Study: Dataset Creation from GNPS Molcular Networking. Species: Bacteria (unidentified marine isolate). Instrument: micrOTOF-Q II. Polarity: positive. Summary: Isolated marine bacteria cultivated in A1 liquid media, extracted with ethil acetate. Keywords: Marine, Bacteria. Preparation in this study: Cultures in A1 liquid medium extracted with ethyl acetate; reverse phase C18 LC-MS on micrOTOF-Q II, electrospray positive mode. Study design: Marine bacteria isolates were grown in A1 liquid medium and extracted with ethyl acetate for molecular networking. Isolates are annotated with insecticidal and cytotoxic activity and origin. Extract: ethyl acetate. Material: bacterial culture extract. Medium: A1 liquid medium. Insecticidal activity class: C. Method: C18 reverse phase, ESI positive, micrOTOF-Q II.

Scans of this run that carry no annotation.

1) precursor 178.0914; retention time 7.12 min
117.055 100
115.051 70
132.044 65
118.059 53
116.054 52
104.046 37
105.065 35
133.083 28
93.050 25
106.066 24
89.039 17
130.060 16
160.070 15
119.054 14
137.060 14
57.944 13
120.068 13
94.056 13
109.073 13
141.061 12
178.090 12
102.038 12
122.088 11
107.062 11
91.053 10
103.050 10
80.099 5
133.026 5

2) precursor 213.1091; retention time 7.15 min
115.053 100
140.047 18
116.054 12
195.094 6
141.058 4
167.073 3

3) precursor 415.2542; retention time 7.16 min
349.087 100
283.098 75
413.125 63
328.128 56
256.161 48
413.196 47
111.073 40
99.040 39
107.079 39
119.042 39
387.110 39
352.067 38
334.135 37
133.083 36
343.144 36
355.166 36
325.121 35
259.056 33
399.090 33
166.097 32
312.152 32
271.208 29
413.384 28
334.309 27
258.047 26
396.256 26
365.065 25
380.103 25

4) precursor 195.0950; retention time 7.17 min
115.058 100
117.043 36
141.069 25
195.095 19
140.045 13
133.062 12
134.089 12
191.102 10
139.054 10
126.051 10
135.069 9
107.043 9
114.028 9
124.029 9
89.033 8
98.062 8
168.102 8
105.060 8
108.071 7
116.042 7
122.997 7
118.052 7
93.004 6
94.059 4
91.056 4
122.056 4
117.154 4
93.904 4

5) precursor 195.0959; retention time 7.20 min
115.051 100
140.055 25
117.046 22
116.053 19
125.103 13
122.059 12
102.051 11
124.042 11
113.046 9
134.051 9
108.061 9
93.038 8
94.066 8
153.059 7
135.050 6
180.060 6
139.045 6
110.053 5
141.062 5
128.062 5
98.001 4

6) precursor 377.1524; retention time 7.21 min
377.154 100
345.132 44
375.170 15
346.131 14
112.080 8
216.078 6
330.131 6
343.067 6
357.176 5
131.064 5
195.093 4
359.154 4
136.063 4
157.077 4
285.079 4
306.186 4
274.100 4
360.144 4
107.053 4
301.118 4
98.068 3
272.124 3
108.034 3
216.162 3
291.082 3
298.100 3
287.152 3
130.066 3

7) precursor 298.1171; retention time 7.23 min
279.113 100
282.124 77
283.111 43
130.061 29
296.133 27
118.061 26
280.125 24
281.103 23
136.071 18
104.049 15
132.053 15
106.064 14
256.098 13
117.069 10
278.106 10
126.044 10
179.084 9
97.999 9
149.079 9
120.077 8
267.087 8
277.978 8
96.048 8
134.060 8
272.148 8
155.094 8
100.065 7
157.078 7

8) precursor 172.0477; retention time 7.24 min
126.033 100
113.024 45
112.021 44
114.027 23
127.035 16
99.032 14
144.032 13
96.037 11
98.006 9
170.125 6
117.051 5

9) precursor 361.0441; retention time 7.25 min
333.050 100
126.035 13
271.114 13
359.131 13
343.147 7
94.058 7
273.075 7
286.037 7
286.125 7
361.041 7
108.059 7
116.060 6
301.107 6
91.050 6
285.042 6
289.116 6
112.072 6
121.077 6
143.111 6
315.036 6
159.070 5
322.096 5
325.156 5
124.035 5
169.069 5
290.103 5
302.084 5
334.056 5

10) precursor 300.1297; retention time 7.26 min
283.109 100
130.063 29
261.128 28
282.119 25
284.118 24
120.078 24
132.047 8
91.046 8
255.146 7
106.062 7
131.061 7
103.057 6
113.076 6
114.054 5
281.150 5
206.076 5
104.045 5
144.083 5
121.080 4
133.091 4
97.029 4
118.104 4
117.056 4
158.093 4
298.235 4
72.051 4
124.091 4
265.095 3

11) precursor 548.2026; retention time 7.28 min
333.050 100
283.105 51
120.078 46
262.107 42
488.186 36
284.098 31
261.112 30
287.098 29
286.114 28
288.961 27
393.030 27
406.129 27
300.146 26
338.291 26
305.129 25
332.103 24
495.256 24
401.139 23
122.094 22
366.184 22
454.811 22
263.128 22
417.126 22
461.833 22
530.234 22
285.128 21
483.304 21
441.127 20

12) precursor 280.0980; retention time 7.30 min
262.089 100
263.095 24
264.092 4
145.073 4
